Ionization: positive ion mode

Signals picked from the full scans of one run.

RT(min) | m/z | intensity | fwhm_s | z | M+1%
2.83 | 561.329 | 6.3e3 | 2 | - | -
2.83 | 459.544 | 5.5e3 | 2 | 3 | 57
2.83 | 631.343 | 5.2e3 | 3 | 2 | 81
2.83 | 643.836 | 4.6e3 | 3 | 2 | 72
2.84 | 498.945 | 2.5e4 | 2 | 3 | 85
2.84 | 747.907 | 1.7e4 | 2 | 2 | 74
2.84 | 476.305 | 1.4e4 | 2 | - | -
2.84 | 416.259 | 8.3e3 | 3 | 3 | 62
2.84 | 690.358 | 7.7e3 | 3 | 2 | 47
2.84 | 511.593 | 6.8e3 | 2 | 3 | 72
2.84 | 587.061 | 6.3e3 | 3 | - | -
2.84 | 682.360 | 6.3e3 | 3 | 2 | 67
2.84 | 596.316 | 5.6e3 | 3 | - | -
2.84 | 623.884 | 4.7e3 | 1 | - | -
2.84 | 351.232 | 4.3e3 | 2 | - | -
2.84 | 552.961 | 3.9e3 | 2 | 3 | 97
2.84 | 320.711 | 5.3e3 | 2 | - | -
2.84 | 595.794 | 4.5e3 | 3 | - | -
2.84 | 581.302 | 4.5e3 | 2 | 2 | 55
2.84 | 596.807 | 4.4e3 | 2 | - | -
2.84 | 433.540 | 4.1e3 | 3 | - | -
2.84 | 767.391 | 3.7e3 | 2 | - | -
2.85 | 585.812 | 1.5e4 | 2 | 2 | 78
2.85 | 564.338 | 1.3e4 | 3 | 2 | 59
2.85 | 376.560 | 1.0e4 | 3 | 3 | 62
2.85 | 441.270 | 7.8e3 | 3 | 2 | 52
2.85 | 575.827 | 5.3e3 | 2 | - | -
2.85 | 601.987 | 4.9e3 | 2 | 3 | 99
2.85 | 451.739 | 3.8e3 | 2 | - | -
2.85 | 454.246 | 1.7e4 | 3 | 3 | 76
2.85 | 645.318 | 1.4e4 | 3 | 2 | 56
2.85 | 379.538 | 9.5e3 | 3 | 3 | 55
2.85 | 575.333 | 8.7e3 | 2 | 1 | 27
2.85 | 612.333 | 5.5e3 | 2 | 3 | 78
2.85 | 634.978 | 4.4e3 | 2 | 3 | 111
2.85 | 625.817 | 4.3e3 | 3 | - | -
2.85 | 513.611 | 4.0e3 | 2 | - | -
2.86 | 568.801 | 1.0e4 | 2 | 2 | 54
2.86 | 429.268 | 7.6e3 | 3 | - | -
2.86 | 429.516 | 6.2e3 | 3 | - | -
2.86 | 680.863 | 5.0e3 | 3 | 2 | 86
2.86 | 565.332 | 4.6e3 | 2 | - | -
2.86 | 476.489 | 4.1e3 | 2 | 2 | 52
2.86 | 590.303 | 6.2e3 | 2 | 2 | 61
2.86 | 740.367 | 5.5e3 | 2 | 2 | 85
2.86 | 425.437 | 4.7e3 | 2 | 2 | 37
2.86 | 580.793 | 4.6e3 | 2 | - | -
2.86 | 712.325 | 4.6e3 | 2 | 3 | 113
2.86 | 572.017 | 4.6e3 | 3 | 3 | 99
2.86 | 425.689 | 4.5e3 | 2 | - | -
2.86 | 538.276 | 3.9e3 | 1 | 2 | 79
2.87 | 565.602 | 1.3e4 | 3 | 3 | 98
2.87 | 493.912 | 9.9e3 | 3 | 3 | 90
2.87 | 830.889 | 9.1e3 | 2 | 2 | 89
2.87 | 566.916 | 5.7e3 | 2 | - | -
2.87 | 430.568 | 5.2e3 | 2 | 3 | 71
2.87 | 470.256 | 4.8e3 | 1 | - | -
2.87 | 544.295 | 4.4e3 | 2 | - | -
2.87 | 730.413 | 4.4e3 | 2 | 3 | 67
2.87 | 501.603 | 2.5e4 | 3 | 3 | 86
2.87 | 469.751 | 2.3e4 | 2 | - | -
2.87 | 469.499 | 2.2e4 | 2 | 2 | 48
2.87 | 625.663 | 1.2e4 | 2 | 3 | 103
2.87 | 751.898 | 1.1e4 | 2 | 2 | 90
2.87 | 565.934 | 1.0e4 | 3 | 3 | 93
2.87 | 626.326 | 9.2e3 | 3 | - | -
2.87 | 804.371 | 8.2e3 | 3 | 2 | 87
2.87 | 539.785 | 7.5e3 | 4 | 2 | 73
2.87 | 519.301 | 5.0e3 | 3 | - | -
2.87 | 527.595 | 5.0e3 | 2 | - | -
2.87 | 552.786 | 4.3e3 | 3 | - | -
2.87 | 758.900 | 4.3e3 | 4 | 2 | 101
2.87 | 514.585 | 3.9e3 | 2 | - | -
2.88 | 536.582 | 1.9e4 | 2 | 3 | 85
2.88 | 474.908 | 1.9e4 | 2 | 3 | 92
2.88 | 402.940 | 1.8e4 | 2 | - | -
2.88 | 402.686 | 1.8e4 | 2 | 2 | 43
2.88 | 484.308 | 7.4e3 | 3 | - | -
2.88 | 360.189 | 7.2e3 | 3 | 3 | 55
2.88 | 558.312 | 7.0e3 | 2 | 3 | 105
2.88 | 499.600 | 6.7e3 | 3 | 3 | 74
2.88 | 570.796 | 4.8e3 | 3 | - | -
2.88 | 531.253 | 4.8e3 | 4 | 3 | 82
2.88 | 629.843 | 4.4e3 | 3 | 2 | 94
2.88 | 823.334 | 4.4e3 | 2 | 2 | 80
2.88 | 531.793 | 4.1e3 | 2 | - | -
2.88 | 368.660 | 4.1e3 | 4 | - | -
2.88 | 663.339 | 3.9e3 | 3 | - | -
2.88 | 549.567 | 3.8e3 | 3 | - | -
2.89 | 698.367 | 9.8e3 | 3 | 1 | 40
2.89 | 796.384 | 5.3e3 | 2 | 2 | 92
2.89 | 748.889 | 4.8e3 | 2 | 2 | 105
2.89 | 768.852 | 4.6e3 | 2 | - | -
2.89 | 727.441 | 4.2e3 | 2 | - | -
2.89 | 760.400 | 4.1e3 | 3 | 1 | 53
2.89 | 570.803 | 4.1e3 | 3 | - | -
2.89 | 508.812 | 3.8e3 | 2 | - | -
2.89 | 364.226 | 3.7e3 | 3 | - | -
2.89 | 577.552 | 1.7e4 | 3 | 2 | 40
2.89 | 577.300 | 1.4e4 | 3 | 2 | 95
2.89 | 452.278 | 1.1e4 | 2 | 2 | 51
2.89 | 339.211 | 5.7e3 | 3 | 3 | 49
2.89 | 570.547 | 5.3e3 | 2 | 2 | 74
2.89 | 516.304 | 5.2e3 | 6 | - | -
2.89 | 541.344 | 4.6e3 | 3 | - | -
2.89 | 749.401 | 4.4e3 | 5 | - | -
2.89 | 372.732 | 3.8e3 | 3 | 2 | 70
2.90 | 416.245 | 1.5e4 | 3 | 2 | 44
2.90 | 407.742 | 9.4e3 | 2 | 2 | 56
2.90 | 562.960 | 7.7e3 | 2 | 3 | 53
2.90 | 523.272 | 6.8e3 | 2 | 2 | 60
2.90 | 681.376 | 6.3e3 | 3 | 2 | 84
2.90 | 769.733 | 5.9e3 | 2 | 3 | 86
2.90 | 486.281 | 4.9e3 | 3 | - | -
2.90 | 444.219 | 3.7e3 | 2 | - | -
2.90 | 463.588 | 3.7e3 | 2 | - | -
2.90 | 581.306 | 9.0e3 | 3 | - | -
2.90 | 272.933 | 6.7e3 | 3 | - | -
2.90 | 547.781 | 4.2e3 | 3 | 2 | 83
2.90 | 703.367 | 4.1e3 | 4 | 2 | 68
2.91 | 462.743 | 2.5e4 | 2 | 2 | 52
2.91 | 581.315 | 9.9e3 | 2 | - | -
2.91 | 434.233 | 7.2e3 | 2 | 2 | 49
2.91 | 581.061 | 7.0e3 | 2 | 2 | 73
2.91 | 321.481 | 6.6e3 | 2 | - | -
2.91 | 525.282 | 6.3e3 | 2 | - | -
2.91 | 445.256 | 6.0e3 | 2 | 2 | 31
2.91 | 481.718 | 5.3e3 | 3 | 2 | 83
2.91 | 924.474 | 3.9e3 | 2 | 1 | 50
2.91 | 481.280 | 3.6e3 | 4 | - | -
2.91 | 520.332 | 1.0e4 | 3 | - | -
2.91 | 769.386 | 1.0e4 | 2 | 2 | 74
2.91 | 445.007 | 4.2e3 | 2 | - | -
2.92 | 423.258 | 1.9e4 | 3 | 2 | 49
2.92 | 845.505 | 6.6e3 | 2 | 1 | 42
2.92 | 627.328 | 5.5e3 | 3 | - | -
2.92 | 460.269 | 4.3e3 | 3 | - | -
2.92 | 412.180 | 3.7e3 | 4 | - | -
2.92 | 494.287 | 3.7e3 | 2 | - | -
2.93 | 471.009 | 2.3e4 | 3 | 2 | 58
2.93 | 583.802 | 1.6e4 | 3 | 2 | 59
2.93 | 591.787 | 1.3e4 | 2 | 2 | 66
2.93 | 627.674 | 1.2e4 | 3 | 3 | 101
2.93 | 515.801 | 8.0e3 | 4 | - | -
2.93 | 471.760 | 7.7e3 | 3 | - | -
2.93 | 873.474 | 5.7e3 | 2 | 1 | 49
2.93 | 618.345 | 5.2e3 | 2 | - | -
2.93 | 415.571 | 5.2e3 | 2 | 3 | 68
2.93 | 395.197 | 5.2e3 | 2 | - | -
2.93 | 389.534 | 4.9e3 | 3 | 3 | 42
2.93 | 483.761 | 1.0e4 | 3 | 2 | 64
2.93 | 456.208 | 4.9e3 | 3 | 2 | 41
2.93 | 594.792 | 3.8e3 | 2 | 2 | 81
2.94 | 562.291 | 1.2e4 | 3 | 3 | 72
2.94 | 421.971 | 7.6e3 | 2 | 2 | 53
2.94 | 465.272 | 6.6e3 | 3 | - | -
2.94 | 422.222 | 6.1e3 | 2 | - | -
2.94 | 389.200 | 4.1e3 | 3 | - | -
2.94 | 782.425 | 4.0e3 | 2 | 2 | 54
2.94 | 477.918 | 3.9e3 | 2 | 3 | 86
2.94 | 523.805 | 3.7e3 | 2 | - | -
2.94 | 528.791 | 9.8e3 | 2 | 2 | 62
2.94 | 468.712 | 8.1e3 | 2 | 2 | 43
2.94 | 626.150 | 4.2e3 | 3 | - | -
2.94 | 626.554 | 4.2e3 | 2 | - | -
2.94 | 532.617 | 3.9e3 | 3 | 3 | 111
2.94 | 536.278 | 3.9e3 | 2 | 2 | 95
2.95 | 618.828 | 1.5e4 | 3 | 2 | 66
2.95 | 613.283 | 9.1e3 | 2 | 2 | 65
2.95 | 474.290 | 7.5e3 | 3 | - | -
2.95 | 343.539 | 5.4e3 | 2 | 3 | 62
2.95 | 591.285 | 4.7e3 | 4 | - | -
2.95 | 554.067 | 4.0e3 | 2 | 2 | 36
2.95 | 650.322 | 3.6e3 | 2 | - | -
2.95 | 671.813 | 2.0e4 | 2 | 2 | 74
2.95 | 441.268 | 1.5e4 | 3 | 1 | 20
2.95 | 412.884 | 1.3e4 | 2 | - | -
2.95 | 621.839 | 1.0e4 | 3 | - | -
2.95 | 434.219 | 8.4e3 | 3 | - | -
2.95 | 629.818 | 5.8e3 | 2 | 2 | 63
2.95 | 500.233 | 5.4e3 | 2 | 3 | 59
2.95 | 578.282 | 5.0e3 | 6 | 3 | 84
2.95 | 661.326 | 4.8e3 | 3 | - | -
2.95 | 345.898 | 4.1e3 | 3 | - | -
2.95 | 598.778 | 4.0e3 | 2 | 2 | 75
2.95 | 550.791 | 3.9e3 | 3 | 2 | 69
2.96 | 571.331 | 9.8e3 | 3 | 2 | 56
2.96 | 433.970 | 7.9e3 | 3 | 2 | 58
2.96 | 503.764 | 7.5e3 | 3 | 2 | 59
2.96 | 622.332 | 7.5e3 | 3 | 2 | 51
2.96 | 460.862 | 7.4e3 | 2 | 3 | 67
2.96 | 375.169 | 6.0e3 | 2 | - | -
2.96 | 375.421 | 6.0e3 | 2 | - | -
2.96 | 690.790 | 4.0e3 | 3 | 2 | 83
2.96 | 443.453 | 4.0e3 | 3 | - | -
2.96 | 499.890 | 7.0e3 | 2 | - | -
2.96 | 397.199 | 5.9e3 | 3 | - | -
2.96 | 523.005 | 5.5e3 | 3 | 2 | 84
2.96 | 697.006 | 5.3e3 | 3 | 3 | 157
2.96 | 686.356 | 3.7e3 | 7 | - | -
2.97 | 272.936 | 7.2e3 | 6 | - | -
2.97 | 523.264 | 6.4e3 | 3 | - | -
2.97 | 575.809 | 5.9e3 | 3 | - | -
2.97 | 576.304 | 5.0e3 | 3 | 2 | 54
2.97 | 384.209 | 4.7e3 | 3 | 3 | 68
2.97 | 634.390 | 4.7e3 | 2 | - | -
2.97 | 544.518 | 4.3e3 | 2 | - | -
2.97 | 588.344 | 3.9e3 | 3 | - | -
2.97 | 606.847 | 1.4e4 | 3 | 1 | 24
2.97 | 583.813 | 5.7e3 | 3 | 2 | 61
2.97 | 543.638 | 3.5e3 | 2 | 3 | 103
2.98 | 518.280 | 1.7e4 | 2 | 1 | 22
2.98 | 278.618 | 4.2e3 | 2 | - | -
2.98 | 276.126 | 4.0e3 | 2 | - | -
2.98 | 509.309 | 3.9e3 | 2 | 2 | 62
2.98 | 531.738 | 3.8e3 | 2 | - | -
2.98 | 522.201 | 7.2e3 | 2 | - | -
2.98 | 515.939 | 5.9e3 | 2 | 3 | 84
2.98 | 360.211 | 4.4e3 | 6 | - | -
2.98 | 452.917 | 4.2e3 | 2 | - | -
2.98 | 503.231 | 4.0e3 | 3 | - | -
2.98 | 498.261 | 3.9e3 | 2 | - | -
2.99 | 459.981 | 1.7e4 | 2 | - | -
2.99 | 917.449 | 1.1e4 | 3 | 2 | 89
2.99 | 851.943 | 1.0e4 | 3 | - | -
2.99 | 468.966 | 9.0e3 | 3 | - | -
2.99 | 374.228 | 8.1e3 | 3 | - | -
2.99 | 624.617 | 7.4e3 | 2 | 3 | 112
2.99 | 441.292 | 6.2e3 | 2 | 2 | 60
2.99 | 456.226 | 3.6e3 | 3 | - | -
3.00 | 555.354 | 1.7e4 | 3 | 2 | 62
3.00 | 468.715 | 9.1e3 | 3 | 2 | 60
3.00 | 405.525 | 6.1e3 | 3 | 3 | 73
3.00 | 342.239 | 6.0e3 | 5 | - | -
3.00 | 684.815 | 4.5e3 | 2 | - | -
3.00 | 673.352 | 4.0e3 | 4 | - | -
3.00 | 561.540 | 3.9e3 | 2 | 2 | 68
3.00 | 580.949 | 3.6e3 | 2 | 3 | 92
3.00 | 654.866 | 2.4e4 | 2 | 2 | 67
3.00 | 265.223 | 1.4e4 | 2 | - | -
3.00 | 566.346 | 4.4e3 | 2 | 2 | 68
3.00 | 658.340 | 3.7e3 | 4 | - | -
3.01 | 436.914 | 1.6e4 | 3 | - | -
3.01 | 553.292 | 8.2e3 | 3 | - | -
3.01 | 449.563 | 6.0e3 | 3 | - | -
3.01 | 183.185 | 5.5e3 | 3 | - | -
3.01 | 553.801 | 5.0e3 | 2 | - | -
3.01 | 431.250 | 4.8e3 | 3 | - | -
3.01 | 370.572 | 4.7e3 | 3 | 3 | 64
3.01 | 437.584 | 4.4e3 | 2 | - | -
3.01 | 364.224 | 4.4e3 | 3 | - | -
3.01 | 613.832 | 3.7e3 | 4 | - | -
3.01 | 564.831 | 3.6e3 | 4 | - | -
3.01 | 623.309 | 3.6e3 | 5 | - | -
3.01 | 665.858 | 3.6e3 | 2 | 2 | 96
3.02 | 188.919 | 1.1e4 | 2 | - | -
3.02 | 280.099 | 1.0e4 | 3 | - | -
3.02 | 120.081 | 7.3e3 | 2 | - | -
3.02 | 216.951 | 4.2e3 | 58 | - | -
3.02 | 809.432 | 1.3e4 | 2 | 2 | 74
3.02 | 541.287 | 1.2e4 | 2 | 2 | 50
3.02 | 496.280 | 1.1e4 | 2 | 3 | 75
3.02 | 524.252 | 5.8e3 | 3 | 2 | 55
3.02 | 552.607 | 5.4e3 | 3 | 3 | 101
3.02 | 501.599 | 4.0e3 | 4 | - | -
3.02 | 282.907 | 3.7e3 | 11 | - | -
3.02 | 617.592 | 3.6e3 | 2 | - | -
3.02 | 744.410 | 3.5e3 | 2 | - | -
3.03 | 563.537 | 1.0e4 | 2 | - | -
3.03 | 563.282 | 9.5e3 | 2 | 2 | 66
3.03 | 472.771 | 9.4e3 | 3 | 2 | 61
3.03 | 531.749 | 5.8e3 | 3 | 2 | 69
3.03 | 507.775 | 5.3e3 | 3 | 2 | 67
3.03 | 456.675 | 4.7e3 | 2 | - | -
3.03 | 750.709 | 4.7e3 | 3 | 3 | 107
3.03 | 508.023 | 3.9e3 | 2 | - | -
3.03 | 752.399 | 3.9e3 | 3 | - | -
3.03 | 763.403 | 3.5e3 | 4 | - | -
3.03 | 523.296 | 1.9e4 | 2 | 3 | 68
3.03 | 517.750 | 8.6e3 | 2 | - | -
3.03 | 783.854 | 7.4e3 | 3 | 2 | 72
3.03 | 501.937 | 6.9e3 | 3 | - | -
3.03 | 488.266 | 6.7e3 | 2 | - | -
3.03 | 874.393 | 6.1e3 | 2 | - | -
3.03 | 608.383 | 4.8e3 | 2 | - | -
3.03 | 566.273 | 4.1e3 | 3 | - | -
3.03 | 617.324 | 3.7e3 | 2 | - | -
3.03 | 480.734 | 3.5e3 | 3 | - | -
3.04 | 554.285 | 1.0e4 | 3 | 3 | 51
3.04 | 547.773 | 6.1e3 | 3 | 2 | 82
3.04 | 482.230 | 5.7e3 | 3 | - | -
3.04 | 830.422 | 5.3e3 | 3 | 2 | 78
3.04 | 463.261 | 5.1e3 | 3 | - | -
3.04 | 482.737 | 4.2e3 | 2 | - | -
3.04 | 528.748 | 3.9e3 | 2 | - | -
3.04 | 522.304 | 3.8e3 | 4 | 2 | 49
3.04 | 218.151 | 3.6e3 | 14 | - | -
3.04 | 274.137 | 4.9e3 | 2 | - | -
3.05 | 620.014 | 4.6e3 | 2 | 3 | 113
3.05 | 478.292 | 4.0e3 | 2 | - | -
3.06 | 646.842 | 1.3e4 | 3 | 2 | 76
3.06 | 400.191 | 1.2e4 | 2 | - | -
3.06 | 798.867 | 1.1e4 | 2 | 2 | 95
3.06 | 772.916 | 5.4e3 | 3 | 2 | 112
3.06 | 790.883 | 5.3e3 | 2 | 2 | 108
3.06 | 416.257 | 4.7e3 | 3 | 2 | 45
3.06 | 457.262 | 4.4e3 | 3 | - | -
3.06 | 503.278 | 1.5e4 | 3 | - | -
3.06 | 399.940 | 1.5e4 | 2 | 2 | 39
3.06 | 545.564 | 6.0e3 | 2 | 3 | 81
3.06 | 504.291 | 4.6e3 | 2 | - | -
3.06 | 527.589 | 4.2e3 | 2 | 3 | 105
3.06 | 472.277 | 3.9e3 | 4 | - | -
3.06 | 360.212 | 3.6e3 | 2 | - | -
3.06 | 645.331 | 3.6e3 | 3 | - | -
3.07 | 540.040 | 2.2e4 | 2 | 2 | 33
3.07 | 539.790 | 1.9e4 | 3 | 1 | 15
3.07 | 719.379 | 1.0e4 | 2 | 3 | 114
3.07 | 678.861 | 5.4e3 | 3 | 1 | 39
3.07 | 408.213 | 5.3e3 | 3 | - | -
3.07 | 528.255 | 4.9e3 | 4 | - | -
3.07 | 679.351 | 4.2e3 | 4 | 2 | 51
3.07 | 573.303 | 3.7e3 | 3 | 2 | 58
3.08 | 609.808 | 1.8e4 | 3 | 2 | 44
3.08 | 609.558 | 1.4e4 | 2 | 2 | 82
3.08 | 443.773 | 1.2e4 | 2 | 2 | 48
3.08 | 502.774 | 8.6e3 | 3 | - | -
3.08 | 812.406 | 5.8e3 | 3 | 3 | 137
3.08 | 690.344 | 5.4e3 | 3 | - | -
3.08 | 592.048 | 5.1e3 | 3 | - | -
3.08 | 484.244 | 3.8e3 | 3 | 2 | 81
3.08 | 592.294 | 3.6e3 | 2 | - | -
3.08 | 505.767 | 1.7e4 | 3 | - | -
3.08 | 721.342 | 1.6e4 | 3 | 2 | 70
3.08 | 797.448 | 1.5e4 | 2 | 1 | 36
3.08 | 418.202 | 1.3e4 | 3 | 2 | 44
3.08 | 536.250 | 6.7e3 | 3 | 3 | 77
3.08 | 558.609 | 6.2e3 | 2 | 3 | 51
3.08 | 817.934 | 6.1e3 | 2 | 2 | 126
3.08 | 493.881 | 5.6e3 | 2 | 3 | 90
3.08 | 819.436 | 5.6e3 | 4 | - | -
3.08 | 571.257 | 4.3e3 | 2 | - | -
3.08 | 810.764 | 3.7e3 | 2 | 3 | 138
3.08 | 836.905 | 3.7e3 | 2 | 2 | 102
3.09 | 721.350 | 1.4e4 | 3 | 2 | 79
3.09 | 627.327 | 6.5e3 | 3 | 3 | 151
3.09 | 737.897 | 6.4e3 | 3 | - | -
3.09 | 725.382 | 5.3e3 | 4 | - | -
3.09 | 755.356 | 4.9e3 | 2 | 2 | 90
3.09 | 370.661 | 4.0e3 | 2 | - | -
3.09 | 662.804 | 3.8e3 | 3 | - | -
3.09 | 736.379 | 2.5e4 | 3 | 2 | 91
3.09 | 834.977 | 1.6e4 | 3 | 2 | 89
3.09 | 569.637 | 1.0e4 | 3 | 3 | 95
3.09 | 503.908 | 9.9e3 | 2 | 3 | 90
3.09 | 427.481 | 8.7e3 | 3 | 2 | 44
3.09 | 471.255 | 6.0e3 | 3 | - | -
3.09 | 543.317 | 5.6e3 | 2 | 1 | 29
3.09 | 853.950 | 4.7e3 | 3 | 2 | 72
3.09 | 582.285 | 3.8e3 | 5 | - | -
3.09 | 378.182 | 3.6e3 | 2 | - | -
3.10 | 486.284 | 7.4e3 | 4 | 2 | 61
3.10 | 427.729 | 6.5e3 | 3 | - | -
3.10 | 625.310 | 4.0e3 | 4 | - | -
3.10 | 541.287 | 1.1e4 | 2 | 2 | 64
3.10 | 522.758 | 7.5e3 | 2 | - | -
3.10 | 740.435 | 4.2e3 | 3 | - | -
3.10 | 560.268 | 3.9e3 | 2 | - | -
3.10 | 389.692 | 3.8e3 | 3 | 2 | 56
3.11 | 808.442 | 2.1e4 | 2 | 2 | 83
3.11 | 551.946 | 8.5e3 | 3 | 3 | 120
3.11 | 522.511 | 5.8e3 | 2 | 2 | 53
3.11 | 723.376 | 4.8e3 | 3 | - | -
3.11 | 523.009 | 4.8e3 | 2 | - | -
3.11 | 459.749 | 4.6e3 | 2 | 2 | 61
3.11 | 588.341 | 4.5e3 | 4 | 2 | 61
3.11 | 406.862 | 4.4e3 | 3 | 3 | 73
3.11 | 470.272 | 3.7e3 | 4 | - | -
3.11 | 600.349 | 1.6e4 | 2 | 2 | 62
3.11 | 451.769 | 6.8e3 | 3 | - | -
3.11 | 651.324 | 5.2e3 | 3 | 3 | 80
3.11 | 611.333 | 4.7e3 | 2 | - | -
3.11 | 696.345 | 4.3e3 | 3 | 3 | 105
3.11 | 442.755 | 4.2e3 | 3 | - | -
3.12 | 243.206 | 2.3e4 | 3 | 1 | 11
3.12 | 787.087 | 5.4e3 | 3 | 3 | 125
3.12 | 639.815 | 5.0e3 | 3 | 2 | 95
3.12 | 552.806 | 4.7e3 | 3 | - | -
3.12 | 619.325 | 4.3e3 | 2 | - | -
3.12 | 245.086 | 4.2e3 | 2 | - | -
3.12 | 593.825 | 4.0e3 | 3 | 2 | 65
3.12 | 451.218 | 1.9e4 | 3 | 1 | 27
3.12 | 489.733 | 1.9e4 | 3 | 2 | 52
3.12 | 497.211 | 8.9e3 | 3 | 3 | 80
3.12 | 453.263 | 6.8e3 | 3 | 3 | 90
3.12 | 674.684 | 6.6e3 | 3 | 3 | 118
3.12 | 633.321 | 6.5e3 | 2 | 2 | 65
3.12 | 481.745 | 5.4e3 | 3 | - | -
3.12 | 614.846 | 5.4e3 | 2 | - | -
3.12 | 482.253 | 4.0e3 | 3 | - | -
